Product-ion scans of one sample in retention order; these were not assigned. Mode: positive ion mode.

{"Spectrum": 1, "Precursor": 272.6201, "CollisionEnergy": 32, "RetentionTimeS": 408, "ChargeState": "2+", "mzs": [81.0701,99.0803,110.0714,156.0771,167.0918,195.0877,213.0982,258.9006,263.6167,264.1486,272.6201,274.1428,297.1858,315.1963], "intensities": [30,25,95,100,27,38,81,32,18,48,76,18,44,28]}

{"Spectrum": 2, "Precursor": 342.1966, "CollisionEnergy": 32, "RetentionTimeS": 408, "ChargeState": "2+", "mzs": [84.0807,86.0966,87.0553,110.0716,156.0766,201.1232,213.0995,262.6602,267.1485,271.6689,290.1624,303.6722,313.1635,454.2398], "intensities": [30,68,25,97,84,100,25,44,24,22,23,21,27,31]}

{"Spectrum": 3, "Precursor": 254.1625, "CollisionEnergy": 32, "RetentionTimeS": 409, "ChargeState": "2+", "mzs": [81.0699,99.0804,114.1026,158.1133,167.1180,180.1067,187.1142,214.1577,214.6587,223.1623,236.1519,236.6532,245.1574,245.6591], "intensities": [18,10,27,20,23,13,9,38,10,31,100,26,54,15]}

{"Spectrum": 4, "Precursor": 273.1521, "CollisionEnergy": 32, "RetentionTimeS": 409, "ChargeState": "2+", "mzs": [81.0700,110.0715,122.0711,156.0769,167.0922,178.0616,195.0872,201.1272,213.0976,255.1394,263.6138,264.1488,297.1846,315.1953], "intensities": [14,86,14,100,27,16,42,12,77,10,17,31,44,31]}

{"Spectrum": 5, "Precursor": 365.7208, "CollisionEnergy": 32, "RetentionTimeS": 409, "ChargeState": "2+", "mzs": [72.0809,84.0447,84.0809,86.0965,102.0551,129.0688,129.1024,148.0606,197.1286,215.1391,242.1862,247.1291,375.2243,488.3076], "intensities": [14,18,22,68,10,18,100,18,52,14,21,19,25,20]}

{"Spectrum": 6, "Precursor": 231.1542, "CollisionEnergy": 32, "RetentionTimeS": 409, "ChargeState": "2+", "mzs": [55.0545,84.0809,107.0492,138.0552,150.1097,164.1071,191.1497,199.1464,199.6472,200.1528,208.1513,213.1436,222.1490,222.6504], "intensities": [11,32,20,15,19,28,12,100,28,10,24,25,39,11]}

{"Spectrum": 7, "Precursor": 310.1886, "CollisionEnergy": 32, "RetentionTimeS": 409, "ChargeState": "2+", "mzs": [110.0714,227.1472,246.1732,255.1781,255.6766,264.1831,264.6844,269.1757,278.1806,278.6801,287.1859,287.6875,301.1841,310.1890], "intensities": [22,5,6,27,10,23,8,5,32,13,79,29,12,100]}

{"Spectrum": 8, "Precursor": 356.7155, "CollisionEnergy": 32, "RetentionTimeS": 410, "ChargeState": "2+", "mzs": [72.0808,84.0445,84.0809,86.0965,110.0714,129.0688,129.1024,148.0601,197.1289,242.1868,247.1282,304.6792,375.2221,488.3065], "intensities": [18,16,26,65,9,16,100,21,49,17,20,22,26,10]}

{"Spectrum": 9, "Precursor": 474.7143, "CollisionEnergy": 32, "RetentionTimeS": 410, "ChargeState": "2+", "mzs": [84.0443,84.0810,86.0966,105.0664,110.0714,120.0810,129.1023,213.0982,216.0991,231.1134,235.1207,249.1236,310.1499,457.2184], "intensities": [39,31,19,19,100,78,32,46,18,44,18,23,31,24]}

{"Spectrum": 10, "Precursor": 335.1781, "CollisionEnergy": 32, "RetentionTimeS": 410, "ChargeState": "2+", "mzs": [110.0714,119.0494,136.0759,147.0439,156.0771,297.1847,301.1287,315.1947,317.1652,317.6696,319.1404,326.1734,470.2655,488.2761], "intensities": [50,20,100,12,86,20,19,30,34,12,40,17,21,11]}

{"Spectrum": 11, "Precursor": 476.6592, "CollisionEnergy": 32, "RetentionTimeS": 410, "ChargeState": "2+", "mzs": [70.0653,72.0808,84.0444,84.0810,86.0963,88.0391,110.0715,129.1019,156.0767,159.0921,201.1234,448.3027,467.6540,476.6540], "intensities": [20,26,25,29,55,19,100,32,21,73,59,17,23,43]}

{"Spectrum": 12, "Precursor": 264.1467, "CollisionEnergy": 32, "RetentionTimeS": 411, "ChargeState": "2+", "mzs": [110.0716,116.0704,122.0711,156.0770,167.0922,178.0620,186.1375,195.0871,206.1254,213.0974,228.1482,246.1581,297.1846,315.1953], "intensities": [87,17,19,100,31,16,14,41,13,74,14,38,47,24]}

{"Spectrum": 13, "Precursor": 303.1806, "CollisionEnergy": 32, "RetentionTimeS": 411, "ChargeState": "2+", "mzs": [110.0715,239.1648,248.1703,248.6702,257.1758,257.6774,270.6599,271.1729,271.6716,280.1783,280.6796,294.1758,294.6772,303.1816], "intensities": [26,10,50,18,23,7,10,51,19,89,31,17,7,100]}

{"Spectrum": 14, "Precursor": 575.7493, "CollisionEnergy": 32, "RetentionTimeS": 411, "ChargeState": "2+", "mzs": [86.0965,110.0715,138.0663,164.1182,201.1238,209.1398,237.1344,253.0928,420.3119,473.7048,474.2056,575.7502,694.3170,914.3636], "intensities": [6,100,5,11,4,29,17,8,5,14,5,45,5,5]}

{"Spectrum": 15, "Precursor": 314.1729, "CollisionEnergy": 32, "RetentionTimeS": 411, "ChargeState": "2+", "mzs": [107.0492,110.0719,119.0494,123.0442,147.0436,165.0552,268.1676,268.6699,291.1705,291.6729,300.0627,308.2214,314.1721,417.2867], "intensities": [9,12,15,28,23,26,31,8,100,36,36,26,78,10]}

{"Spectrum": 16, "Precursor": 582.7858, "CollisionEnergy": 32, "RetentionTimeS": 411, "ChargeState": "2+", "mzs": [84.0444,84.0807,86.0965,110.0715,120.0810,129.1024,136.0756,182.0821,416.2608,438.7337,561.2467,572.2515,582.7779,632.3301], "intensities": [34,19,39,100,17,20,54,14,27,19,14,19,17,18]}

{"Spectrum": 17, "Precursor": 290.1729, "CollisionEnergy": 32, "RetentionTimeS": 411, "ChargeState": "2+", "mzs": [110.0716,221.1650,226.1575,227.1653,235.1625,241.1628,244.1684,258.1652,258.6673,267.1711,267.6729,272.1640,281.1671,290.1725], "intensities": [24,23,16,23,47,31,43,54,20,100,25,16,28,98]}

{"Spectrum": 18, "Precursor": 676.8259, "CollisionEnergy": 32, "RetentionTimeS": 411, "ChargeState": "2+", "mzs": [110.0716,129.1024,147.0765,161.0918,183.1133,201.1235,416.2621,460.2814,676.8313,798.3700,798.7083,836.0627,876.4572,933.4816], "intensities": [67,16,18,16,14,20,35,14,26,100,56,14,22,21]}

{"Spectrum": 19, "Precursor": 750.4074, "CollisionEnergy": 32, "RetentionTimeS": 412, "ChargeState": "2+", "mzs": [129.1024,130.0500,147.0767,185.1651,213.1598,226.1191,243.1421,257.1215,258.1082,403.2306,517.2736,571.2939,588.3102,687.3770], "intensities": [90,45,70,100,61,46,38,49,43,44,44,39,97,48]}

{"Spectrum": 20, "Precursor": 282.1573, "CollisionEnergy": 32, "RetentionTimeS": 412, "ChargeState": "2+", "mzs": [84.0805,110.0720,156.0766,167.0932,186.1361,195.0879,213.0983,228.1487,246.1573,264.1584,264.6507,297.1855,300.0651,315.1965], "intensities": [17,74,89,34,16,46,100,18,52,50,18,52,62,34]}

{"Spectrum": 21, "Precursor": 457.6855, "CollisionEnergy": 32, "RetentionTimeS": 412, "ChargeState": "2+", "mzs": [84.0447,84.0811,86.0965,88.0394,110.0714,120.0813,141.1033,156.1011,201.1234,202.1278,253.0911,430.1017,482.1714,686.2522], "intensities": [10,8,28,12,52,9,7,10,100,7,14,8,9,19]}

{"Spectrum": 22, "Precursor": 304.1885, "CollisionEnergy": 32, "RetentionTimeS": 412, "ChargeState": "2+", "mzs": [110.0715,130.0505,239.6666,248.6717,249.1724,257.6768,258.1807,271.6744,272.1724,272.6737,280.6799,281.1818,281.6819,294.6772], "intensities": [23,7,10,53,16,26,7,58,20,7,100,25,7,23]}

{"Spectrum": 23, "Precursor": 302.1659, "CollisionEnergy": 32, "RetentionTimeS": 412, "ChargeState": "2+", "mzs": [86.0966,112.0872,130.0654,146.0603,159.0919,188.0706,268.1402,269.1256,270.1584,270.6589,284.1578,286.1518,353.2314,381.2242], "intensities": [19,12,48,14,63,65,50,19,100,30,12,13,12,14]}

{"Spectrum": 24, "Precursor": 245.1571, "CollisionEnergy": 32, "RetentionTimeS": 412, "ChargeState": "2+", "mzs": [143.0855,145.1029,147.0805,183.1173,185.1328,187.1118,198.1296,199.1494,209.1328,227.1449,236.1521,236.6521,245.1550,313.2009], "intensities": [4,5,9,8,22,8,4,5,8,20,19,5,100,4]}

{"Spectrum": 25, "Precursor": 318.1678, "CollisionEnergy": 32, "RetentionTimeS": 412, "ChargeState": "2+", "mzs": [84.0443,110.0715,130.0496,156.0770,176.0817,185.0951,221.1024,249.0983,267.1095,291.1515,297.1856,300.1548,315.1950,333.2077], "intensities": [15,64,8,100,8,8,26,42,40,11,37,14,37,12]}

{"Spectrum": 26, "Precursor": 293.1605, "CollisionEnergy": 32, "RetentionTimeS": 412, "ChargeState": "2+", "mzs": [70.0654,86.0967,112.0871,130.0654,132.0813,159.0920,170.0610,188.0706,240.1464,268.1398,270.1577,270.6590,353.2301,398.2494], "intensities": [15,23,12,50,11,66,14,49,16,63,100,25,15,12]}

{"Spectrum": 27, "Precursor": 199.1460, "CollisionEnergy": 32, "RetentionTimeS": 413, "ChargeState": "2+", "mzs": [74.0964,84.0808,100.0759,104.9483,106.9638,134.9587,150.1102,152.9695,164.1066,168.9743,181.1149,184.9700,199.1467,343.2391], "intensities": [64,32,28,45,81,41,33,100,28,20,24,67,67,20]}

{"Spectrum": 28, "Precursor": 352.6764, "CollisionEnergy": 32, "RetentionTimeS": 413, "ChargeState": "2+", "mzs": [60.0447,84.0445,84.0807,86.0964,106.0500,110.0716,129.0663,201.1241,240.0981,268.1396,280.0775,335.0934,355.1257,373.1363], "intensities": [34,30,21,100,91,31,21,16,30,24,14,15,40,20]}

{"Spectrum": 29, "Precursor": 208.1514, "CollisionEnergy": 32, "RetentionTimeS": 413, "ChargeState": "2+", "mzs": [55.0547,72.9374,84.0806,90.9480,102.9479,131.9506,143.1021,150.1103,157.9666,164.1071,175.9796,176.9849,199.1445,343.2383], "intensities": [47,57,75,49,50,37,56,74,91,50,52,38,100,46]}

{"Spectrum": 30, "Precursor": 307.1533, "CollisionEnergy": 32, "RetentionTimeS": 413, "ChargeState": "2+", "mzs": [81.0690,84.0807,90.0306,110.0716,156.0784,226.1567,235.1622,235.6641,249.1582,258.1693,275.1465,277.9219,284.1507,297.6821], "intensities": [31,44,28,90,33,72,51,35,48,44,100,29,78,42]}

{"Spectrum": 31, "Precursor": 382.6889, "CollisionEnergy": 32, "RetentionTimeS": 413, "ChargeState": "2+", "mzs": [81.0697,84.0448,84.0805,86.0966,99.0797,110.0711,120.0811,129.1021,130.0493,156.0775,325.1649,364.2133,374.2044,396.1504], "intensities": [94,54,64,56,73,100,42,42,42,79,66,38,44,45]}

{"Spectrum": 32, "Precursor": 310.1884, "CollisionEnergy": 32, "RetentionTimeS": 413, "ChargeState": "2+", "mzs": [84.0447,85.0286,110.0716,130.0499,136.0757,147.0761,156.0764,204.6368,255.1774,264.1827,278.1760,287.1723,287.6784,301.1774], "intensities": [14,14,41,20,15,16,17,28,19,16,27,100,29,9]}

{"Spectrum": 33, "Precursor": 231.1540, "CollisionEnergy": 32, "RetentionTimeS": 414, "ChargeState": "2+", "mzs": [55.0545,84.0811,143.1025,150.1100,164.1069,164.6072,190.1432,199.1463,199.6477,208.1513,214.1708,217.0328,222.1503,343.2401], "intensities": [7,17,9,17,27,6,6,100,21,16,8,5,6,8]}

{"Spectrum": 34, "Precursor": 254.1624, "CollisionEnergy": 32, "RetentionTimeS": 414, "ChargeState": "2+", "mzs": [81.0699,99.0806,114.1027,158.1133,167.1176,180.1087,187.1152,214.1569,223.1635,236.1521,236.6536,245.1581,288.1941,347.2425], "intensities": [43,29,56,12,19,13,14,31,28,100,20,52,19,15]}

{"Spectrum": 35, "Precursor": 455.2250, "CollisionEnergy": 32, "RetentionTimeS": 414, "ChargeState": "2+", "mzs": [84.0446,86.0966,101.0712,110.0715,129.0655,132.1020,136.0882,164.0824,180.0766,197.1307,242.1476,243.1328,247.1566,316.6451], "intensities": [100,74,50,31,23,58,23,84,26,24,23,37,22,26]}

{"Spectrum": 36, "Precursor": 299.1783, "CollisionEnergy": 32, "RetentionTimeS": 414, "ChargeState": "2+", "mzs": [70.0653,81.0699,95.0857,114.1025,228.1582,258.1662,272.1637,281.0529,281.1670,281.6687,283.0393,285.0252,290.1724,301.0598], "intensities": [14,13,18,19,24,22,31,58,78,21,28,18,38,100]}

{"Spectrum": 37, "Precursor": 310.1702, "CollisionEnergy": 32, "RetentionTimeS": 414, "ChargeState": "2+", "mzs": [84.0446,85.0287,110.0717,130.0498,136.0762,147.0766,156.0766,204.6363,255.1649,278.1631,287.1684,287.6694,310.1716,334.2364], "intensities": [14,18,31,19,11,10,14,30,8,14,91,29,100,7]}

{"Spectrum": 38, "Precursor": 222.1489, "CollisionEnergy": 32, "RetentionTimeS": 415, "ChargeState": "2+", "mzs": [84.0807,143.1021,150.1098,161.9612,164.1081,164.6075,190.1432,199.1463,199.6487,207.0335,209.0107,224.9919,225.0431,227.0223], "intensities": [5,2,5,3,8,3,3,17,5,6,3,3,100,13]}

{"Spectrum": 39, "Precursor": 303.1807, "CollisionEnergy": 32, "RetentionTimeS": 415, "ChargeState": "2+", "mzs": [81.0698,110.0718,248.1705,252.1649,270.1615,270.6583,271.1697,271.6688,275.1668,279.6679,280.1774,280.6774,294.1761,303.1845], "intensities": [23,37,29,75,24,21,52,44,57,29,100,62,34,98]}

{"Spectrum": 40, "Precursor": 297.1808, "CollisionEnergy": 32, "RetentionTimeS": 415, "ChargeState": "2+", "mzs": [73.0471,81.0702,84.0811,87.0553,226.6479,258.6595,261.1556,265.0204,266.9993,279.1656,281.0521,283.0302,299.0617,300.0634], "intensities": [4,3,3,2,4,2,2,7,3,2,21,20,100,8]}

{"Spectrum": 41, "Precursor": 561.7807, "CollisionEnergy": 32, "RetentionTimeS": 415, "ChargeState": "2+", "mzs": [84.0445,86.0965,102.0552,110.0715,113.0712,129.1023,136.0752,156.0768,212.1395,240.1352,561.7828,669.3340,784.3555,883.4297], "intensities": [39,34,20,93,20,27,31,51,69,36,100,25,21,30]}

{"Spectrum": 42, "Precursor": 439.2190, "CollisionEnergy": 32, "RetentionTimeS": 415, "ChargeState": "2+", "mzs": [70.0293,84.0445,88.0394,110.0714,133.0610,156.0776,244.0939,297.1859,315.1944,395.1713,421.7007,460.2778,506.2835,617.3192], "intensities": [22,49,100,100,63,48,30,29,42,36,28,32,23,28]}

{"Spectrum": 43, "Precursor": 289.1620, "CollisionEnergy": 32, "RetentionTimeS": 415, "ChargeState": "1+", "mzs": [77.9054,81.0695,84.0809,84.9602,88.0394,97.0657,110.0714,114.1028,134.0442,156.0772,216.8757,243.1772,266.1799,289.1637], "intensities": [1,3,5,2,2,2,5,2,2,2,2,4,5,100]}

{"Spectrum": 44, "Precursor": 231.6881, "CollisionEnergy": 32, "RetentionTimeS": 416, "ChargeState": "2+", "mzs": [55.0547,84.0810,143.1026,150.1095,164.1074,164.6094,183.9128,190.1424,199.1465,199.6478,208.1512,214.1702,222.1476,343.2388], "intensities": [9,21,8,18,23,7,11,6,100,24,13,10,6,7]}

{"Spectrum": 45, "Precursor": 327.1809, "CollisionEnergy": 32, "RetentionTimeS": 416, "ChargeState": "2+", "mzs": [84.0809,98.9843,107.0497,110.0722,272.6622,281.1750,295.1780,295.6670,304.1790,304.6811,308.6726,317.6759,318.1767,327.1843], "intensities": [10,15,8,18,9,13,8,19,58,21,8,8,10,100]}

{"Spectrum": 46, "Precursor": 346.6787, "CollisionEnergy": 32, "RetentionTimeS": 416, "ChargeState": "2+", "mzs": [70.0654,84.0444,86.0962,110.0721,156.0776,296.5041,302.5081,302.8432,334.1984,334.5338,340.2025,340.5370,340.8723,342.6917], "intensities": [12,10,9,7,7,7,17,13,23,12,100,51,18,6]}

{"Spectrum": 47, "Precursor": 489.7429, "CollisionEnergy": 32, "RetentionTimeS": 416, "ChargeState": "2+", "mzs": [84.0445,86.0965,88.0393,110.0716,129.1022,133.0611,201.1234,315.1971,316.2032,428.2903,445.2912,446.3015,472.2271,489.7460], "intensities": [5,4,8,21,5,7,5,4,5,5,4,100,4,5]}

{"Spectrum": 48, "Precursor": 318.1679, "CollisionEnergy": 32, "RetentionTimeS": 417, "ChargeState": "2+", "mzs": [84.0449,86.0968,110.0715,156.0772,188.0707,205.0968,249.0971,267.1092,267.1721,284.1346,291.6671,297.1857,309.6764,315.1969], "intensities": [31,24,100,72,22,21,33,23,36,24,21,35,29,27]}

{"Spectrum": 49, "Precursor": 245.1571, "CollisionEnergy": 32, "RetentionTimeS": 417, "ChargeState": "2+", "mzs": [70.0653,86.0963,113.0345,114.1026,120.0810,130.0505,147.0773,183.9113,199.9427,214.1559,217.9544,218.8685,220.8837,236.1519], "intensities": [75,35,67,27,65,58,30,61,26,27,35,39,27,100]}

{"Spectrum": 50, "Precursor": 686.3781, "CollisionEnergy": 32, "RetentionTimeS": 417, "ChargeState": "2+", "mzs": [101.0711,129.1024,130.0500,147.0766,185.1651,213.1598,226.1183,231.0972,275.1710,389.2157,460.2520,559.3193,571.2983,1031.5359], "intensities": [65,87,27,47,100,49,41,27,43,36,64,30,37,37]}

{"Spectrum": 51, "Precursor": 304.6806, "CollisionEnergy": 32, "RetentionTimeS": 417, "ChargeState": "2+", "mzs": [84.0445,85.0286,130.0501,232.1518,255.1544,264.1591,287.1622,287.6642,295.6730,304.6778,434.2917,461.3014,479.3118,480.3137], "intensities": [100,21,49,11,25,37,57,18,29,16,22,19,62,17]}

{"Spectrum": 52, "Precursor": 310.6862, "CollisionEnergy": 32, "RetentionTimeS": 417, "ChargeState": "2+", "mzs": [84.0445,110.0717,130.0502,219.1677,233.1649,247.1629,256.1682,264.6811,270.1651,287.6837,288.1863,310.6867,336.2547,456.2846], "intensities": [31,19,50,14,22,30,26,12,25,53,21,100,15,12]}

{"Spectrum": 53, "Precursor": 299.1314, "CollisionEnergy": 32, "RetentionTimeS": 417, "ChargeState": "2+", "mzs": [55.0546,72.0809,226.5950,227.0972,281.0526,281.1673,283.0451,285.0264,299.1329,301.0598,351.1302,369.1441,498.1868,499.1897], "intensities": [6,75,26,6,22,7,11,8,100,43,10,10,26,6]}

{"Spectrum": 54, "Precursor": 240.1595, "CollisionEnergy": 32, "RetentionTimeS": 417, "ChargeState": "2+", "mzs": [55.0547,81.0704,83.0852,84.0807,93.0702,111.0804,129.0916,199.1467,200.1538,208.1519,222.1500,226.0466,307.2351,351.2305], "intensities": [27,34,42,80,49,50,28,82,26,24,89,38,44,100]}

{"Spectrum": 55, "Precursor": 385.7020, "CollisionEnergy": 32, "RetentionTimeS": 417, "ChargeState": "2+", "mzs": [56.0497,74.0601,84.0444,110.0714,136.0756,156.0765,315.1969,362.7000,367.6898,368.1921,376.7011,385.7000,488.2744,651.3342], "intensities": [21,100,42,56,51,75,26,20,53,26,40,24,22,21]}

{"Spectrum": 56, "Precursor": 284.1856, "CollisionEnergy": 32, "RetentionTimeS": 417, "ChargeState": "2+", "mzs": [60.0449,85.0285,95.0858,110.0715,123.0811,147.0780,156.0780,225.1111,242.6604,249.0982,251.6699,274.6717,284.1886,286.0128], "intensities": [19,83,10,60,12,10,14,22,12,11,28,15,100,11]}

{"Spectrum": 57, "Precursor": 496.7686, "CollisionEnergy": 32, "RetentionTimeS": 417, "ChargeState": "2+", "mzs": [72.0809,84.0445,84.0811,86.0966,88.0397,110.0715,120.0809,129.1026,201.1237,257.1860,475.2857,496.7760,585.6663,722.3996], "intensities": [58,34,46,72,27,100,20,33,63,32,40,23,27,24]}

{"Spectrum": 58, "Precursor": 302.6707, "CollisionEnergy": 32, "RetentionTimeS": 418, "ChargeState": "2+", "mzs": [81.0703,110.0716,227.1458,239.1473,248.1519,248.6617,249.1622,257.1618,257.6734,262.1538,271.1569,279.6683,280.1703,302.6717], "intensities": [10,36,18,21,38,16,14,17,29,11,24,75,33,100]}

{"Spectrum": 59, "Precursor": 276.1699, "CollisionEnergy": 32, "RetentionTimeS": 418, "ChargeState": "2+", "mzs": [81.0703,84.0808,90.0552,95.0855,110.0718,206.6607,220.6592,221.1602,229.6638,235.1574,243.6636,244.1628,252.6672,253.1688], "intensities": [15,32,21,29,15,21,43,20,45,44,21,39,100,25]}

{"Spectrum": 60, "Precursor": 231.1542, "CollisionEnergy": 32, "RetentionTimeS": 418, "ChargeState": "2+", "mzs": [55.0547,84.0806,84.9599,143.1028,150.1096,164.1067,164.6089,199.1465,199.6471,200.1536,208.1524,217.0326,222.1492,343.2405], "intensities": [8,21,6,8,17,29,6,100,21,9,18,10,11,8]}

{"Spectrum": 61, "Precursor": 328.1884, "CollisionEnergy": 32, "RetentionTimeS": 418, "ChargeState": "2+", "mzs": [103.0542,110.0714,131.0496,264.1734,273.1780,273.6772,282.1833,282.6843,296.1807,296.6797,305.1860,305.6873,319.1839,328.1887], "intensities": [6,21,5,10,33,13,37,11,23,11,82,25,12,100]}

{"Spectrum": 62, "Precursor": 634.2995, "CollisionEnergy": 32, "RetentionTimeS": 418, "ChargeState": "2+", "mzs": [110.0715,113.0711,212.1397,240.1348,243.1078,460.2816,603.2999,603.7932,612.3057,612.8034,756.3642,885.4115,984.4774,985.4828], "intensities": [54,13,40,23,8,12,9,9,100,52,8,13,19,7]}

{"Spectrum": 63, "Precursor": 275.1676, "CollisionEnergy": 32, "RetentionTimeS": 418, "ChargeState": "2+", "mzs": [84.0805,110.0715,206.1599,214.1583,220.1571,220.6590,229.1629,229.6635,243.1595,243.6622,252.1653,252.6665,266.1623,275.1677], "intensities": [5,15,17,7,41,11,36,9,20,6,100,24,8,59]}

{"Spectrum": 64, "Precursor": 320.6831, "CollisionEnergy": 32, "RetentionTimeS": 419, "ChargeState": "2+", "mzs": [84.0812,107.0493,256.6672,265.6712,274.6770,279.6699,280.1717,288.6754,289.1768,297.6800,298.1818,311.6766,312.1798,320.6832], "intensities": [13,14,18,20,14,72,26,100,32,56,21,25,11,17]}

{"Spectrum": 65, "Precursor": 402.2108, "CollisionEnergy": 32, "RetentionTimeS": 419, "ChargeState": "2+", "mzs": [72.0809,74.0238,86.0964,87.0553,102.0551,116.0348,133.0609,203.1026,215.0988,231.0978,232.1343,243.1334,360.1401,473.2243], "intensities": [53,5,6,20,6,4,100,23,5,35,6,6,22,9]}

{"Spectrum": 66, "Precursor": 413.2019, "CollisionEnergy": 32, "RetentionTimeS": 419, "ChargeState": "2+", "mzs": [72.0808,74.0601,84.0445,102.0550,133.0611,140.0710,155.0426,168.0654,185.0928,203.1027,231.0975,578.2814,595.3054,724.3524], "intensities": [37,100,54,23,53,36,38,21,24,98,51,20,77,21]}

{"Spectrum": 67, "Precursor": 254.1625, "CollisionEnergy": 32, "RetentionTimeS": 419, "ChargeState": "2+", "mzs": [81.0701,99.0805,112.0866,114.1025,158.1139,180.1077,214.1562,223.1616,236.1519,236.6536,245.1562,245.6585,288.1950,347.2446], "intensities": [67,43,17,69,16,16,34,33,100,21,61,18,33,19]}

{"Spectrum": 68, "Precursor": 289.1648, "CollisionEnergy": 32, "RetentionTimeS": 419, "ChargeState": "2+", "mzs": [81.0702,110.0717,114.1026,156.0778,249.1587,256.6797,262.1507,265.6846,266.1656,271.1553,271.6572,272.6200,273.6277,280.1597], "intensities": [52,46,38,24,24,42,79,39,43,84,26,100,66,63]}

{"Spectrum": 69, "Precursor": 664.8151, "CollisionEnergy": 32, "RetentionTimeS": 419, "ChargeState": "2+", "mzs": [101.0712,102.0552,110.0715,129.1022,130.0503,147.0769,156.0783,186.1246,201.1242,213.0974,563.7859,620.3248,664.8051,1116.5543], "intensities": [9,8,100,19,10,14,9,12,13,28,8,7,65,10]}

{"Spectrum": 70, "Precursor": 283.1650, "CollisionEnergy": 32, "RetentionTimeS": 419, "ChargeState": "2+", "mzs": [93.0699,110.0715,156.0768,195.0867,201.1271,213.0977,251.6687,256.1515,259.6730,265.1550,265.6562,283.1620,285.0104,301.0568], "intensities": [19,100,90,27,23,100,21,29,20,75,27,63,75,58]}

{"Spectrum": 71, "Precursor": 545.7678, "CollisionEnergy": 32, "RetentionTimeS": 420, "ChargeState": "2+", "mzs": [120.0813,249.1237,267.1342,390.1942,398.7069,399.2090,404.1929,412.7043,472.2396,500.2247,614.2650,796.4064,824.4027,825.3995], "intensities": [100,12,28,10,45,12,11,11,10,12,38,13,31,10]}

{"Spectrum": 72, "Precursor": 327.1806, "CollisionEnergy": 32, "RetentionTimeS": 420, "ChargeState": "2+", "mzs": [107.0491,110.0715,131.0493,272.1703,272.6697,281.1753,286.1680,295.1730,295.6726,304.1783,304.6796,318.1760,318.6777,327.1810], "intensities": [11,24,9,26,10,23,16,43,21,78,28,28,11,100]}

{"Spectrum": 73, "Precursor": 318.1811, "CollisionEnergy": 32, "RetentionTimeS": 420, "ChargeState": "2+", "mzs": [84.0448,86.0965,110.0714,141.1039,156.0764,188.0709,205.0973,221.1056,248.1165,249.0998,267.1092,286.1692,295.1752,309.6776], "intensities": [9,91,25,8,23,99,100,9,9,17,18,13,14,9]}

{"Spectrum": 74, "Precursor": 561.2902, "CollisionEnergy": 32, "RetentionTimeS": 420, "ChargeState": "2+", "mzs": [84.0445,84.0808,102.0550,110.0715,129.1022,226.0783,336.1661,337.1514,561.2930,594.3386,705.3735,722.3983,723.4022,878.4907], "intensities": [56,24,24,45,44,36,30,63,51,50,30,100,28,29]}

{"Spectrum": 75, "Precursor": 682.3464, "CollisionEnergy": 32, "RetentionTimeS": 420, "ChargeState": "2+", "mzs": [110.0717,129.1024,136.0759,226.0819,227.0663,243.1437,244.0923,356.1100,373.1351,469.1946,666.3210,673.3408,673.8376,765.3912], "intensities": [54,100,70,48,54,45,66,45,64,61,82,68,61,60]}

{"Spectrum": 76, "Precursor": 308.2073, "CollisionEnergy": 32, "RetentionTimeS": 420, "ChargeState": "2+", "mzs": [69.0703,84.0809,86.0965,87.1003,129.1025,130.0865,147.1130,199.1816,215.1394,243.1341,260.1969,373.2798,484.3141,502.3248], "intensities": [7,10,100,4,15,13,24,4,27,15,15,10,4,16]}

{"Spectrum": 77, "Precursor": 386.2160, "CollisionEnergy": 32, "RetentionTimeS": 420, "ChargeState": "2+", "mzs": [70.0650,72.0810,84.0443,84.0809,86.0962,90.0550,102.0545,110.0709,129.1025,189.1229,240.1358,470.2255,565.2977,583.3020], "intensities": [14,100,17,40,30,57,12,14,90,10,24,16,15,30]}

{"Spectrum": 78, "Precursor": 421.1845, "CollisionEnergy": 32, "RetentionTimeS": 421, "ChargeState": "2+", "mzs": [70.0650,74.0597,84.0441,84.0807,110.0717,203.1033,354.6635,355.1705,376.6761,390.6584,399.1716,412.6684,421.1868,572.3055], "intensities": [21,38,34,15,30,20,40,13,18,13,19,38,100,18]}

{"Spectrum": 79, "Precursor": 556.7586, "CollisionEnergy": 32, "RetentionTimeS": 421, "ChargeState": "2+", "mzs": [87.0555,110.0715,120.0813,366.1024,409.6986,483.2293,506.2351,506.7356,525.7582,526.2552,548.2460,548.7473,556.7596,619.2213], "intensities": [4,3,10,5,3,3,10,5,5,3,8,3,100,4]}

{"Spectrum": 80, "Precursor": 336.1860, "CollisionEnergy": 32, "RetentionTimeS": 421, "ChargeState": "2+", "mzs": [110.0713,119.0493,136.0759,156.0771,304.1775,309.1675,313.1832,318.1738,318.6779,319.1388,327.1804,444.2909,462.2943,490.2920], "intensities": [44,10,100,54,16,13,13,19,8,21,10,16,10,7]}

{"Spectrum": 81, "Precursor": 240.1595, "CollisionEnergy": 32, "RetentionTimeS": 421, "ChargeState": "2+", "mzs": [81.0700,84.0810,86.0957,99.0804,199.1447,213.1443,222.1491,226.0458,227.0225,229.0016,234.1491,319.2376,351.2251,363.2271], "intensities": [100,49,12,55,14,9,20,21,8,8,27,20,14,45]}

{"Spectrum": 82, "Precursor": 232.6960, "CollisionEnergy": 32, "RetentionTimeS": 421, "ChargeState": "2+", "mzs": [55.0545,72.0809,84.0811,85.0284,86.0964,166.1234,174.1198,188.1169,201.0443,214.1490,214.6738,223.1560,223.6776,391.2571], "intensities": [31,29,53,33,39,28,39,81,26,32,52,59,100,28]}

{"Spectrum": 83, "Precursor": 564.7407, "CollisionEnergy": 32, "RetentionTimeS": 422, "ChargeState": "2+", "mzs": [110.0714,411.1663,462.2969,508.3037,514.2169,533.7258,534.2222,542.7281,543.2302,546.3027,555.7349,556.2324,564.7419,568.2070], "intensities": [14,18,9,8,10,18,11,21,10,19,15,14,100,10]}

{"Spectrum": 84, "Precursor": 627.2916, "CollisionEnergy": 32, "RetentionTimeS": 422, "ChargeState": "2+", "mzs": [110.0715,113.0712,114.0556,212.1397,240.1344,243.1084,552.7762,596.2928,596.7891,605.2983,605.7958,756.3625,871.3860,970.4628], "intensities": [75,18,7,48,25,9,8,7,10,100,48,16,11,16]}

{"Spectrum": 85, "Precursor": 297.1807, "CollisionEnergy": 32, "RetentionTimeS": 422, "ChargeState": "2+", "mzs": [87.0554,226.6498,235.6545,241.1390,249.6523,250.1486,258.6576,265.0199,281.0512,283.0308,297.1851,299.0618,300.0623,479.3106], "intensities": [12,15,8,7,11,8,14,8,22,20,10,100,8,12]}

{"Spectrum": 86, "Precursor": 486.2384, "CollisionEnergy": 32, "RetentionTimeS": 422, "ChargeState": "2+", "mzs": [70.0653,86.0965,87.0554,110.0714,120.0809,183.1499,201.1239,398.7074,399.2087,472.2380,486.2456,500.2222,614.2670,824.4048], "intensities": [100,18,12,21,86,10,18,28,10,15,13,10,25,9]}

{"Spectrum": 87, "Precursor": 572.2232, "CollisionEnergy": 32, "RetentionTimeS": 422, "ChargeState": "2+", "mzs": [110.0716,120.0810,183.1497,254.1250,404.6428,425.6667,499.2012,499.7022,513.1967,517.2473,541.7183,550.2091,550.7137,563.7228], "intensities": [24,18,16,17,16,31,100,32,16,25,19,19,46,28]}

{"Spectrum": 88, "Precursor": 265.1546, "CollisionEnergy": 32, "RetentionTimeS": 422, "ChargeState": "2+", "mzs": [110.0715,156.0771,159.1174,167.0930,195.0879,201.1281,213.0983,213.1423,214.1022,219.1403,230.1171,256.1506,265.1573,299.2018], "intensities": [76,63,11,13,26,17,100,7,7,8,14,13,19,14]}

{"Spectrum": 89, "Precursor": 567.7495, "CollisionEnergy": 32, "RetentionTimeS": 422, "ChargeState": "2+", "mzs": [84.0446,86.0964,110.0713,185.1651,268.1015,535.7315,536.2288,536.7250,537.2233,545.7292,550.2281,558.7407,559.2401,567.7504], "intensities": [16,24,21,14,22,19,13,29,16,16,13,51,32,100]}

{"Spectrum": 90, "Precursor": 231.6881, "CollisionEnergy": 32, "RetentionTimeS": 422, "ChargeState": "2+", "mzs": [55.0548,81.0700,84.0808,164.1059,166.1241,174.1197,188.1174,199.1464,199.6495,200.1540,213.1434,214.1732,223.1763,223.6766], "intensities": [17,28,46,19,23,19,37,43,18,33,24,33,100,27]}

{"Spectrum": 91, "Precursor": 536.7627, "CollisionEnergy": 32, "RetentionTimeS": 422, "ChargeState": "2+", "mzs": [87.0554,110.0715,120.0811,136.0873,164.0820,249.1237,398.7068,521.2576,521.5903,521.9230,536.7658,597.2392,614.2654,824.4022], "intensities": [18,53,100,30,24,55,24,45,50,19,66,17,42,28]}

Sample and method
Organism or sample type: Homo sapiens
Acquired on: Thermo Q Exactive HF-X Orbitrap
Preparation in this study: Seminal plasma (50 µL) extracted with methanol containing tryptophan-d5, dried, reconstituted in water-methanol; reversed-phase UPLC HSS T3 C18, Q Exactive HF-X Orbitrap.
Clinical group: low semen quality
Material: seminal plasma
Birth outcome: Not-live birth
Sample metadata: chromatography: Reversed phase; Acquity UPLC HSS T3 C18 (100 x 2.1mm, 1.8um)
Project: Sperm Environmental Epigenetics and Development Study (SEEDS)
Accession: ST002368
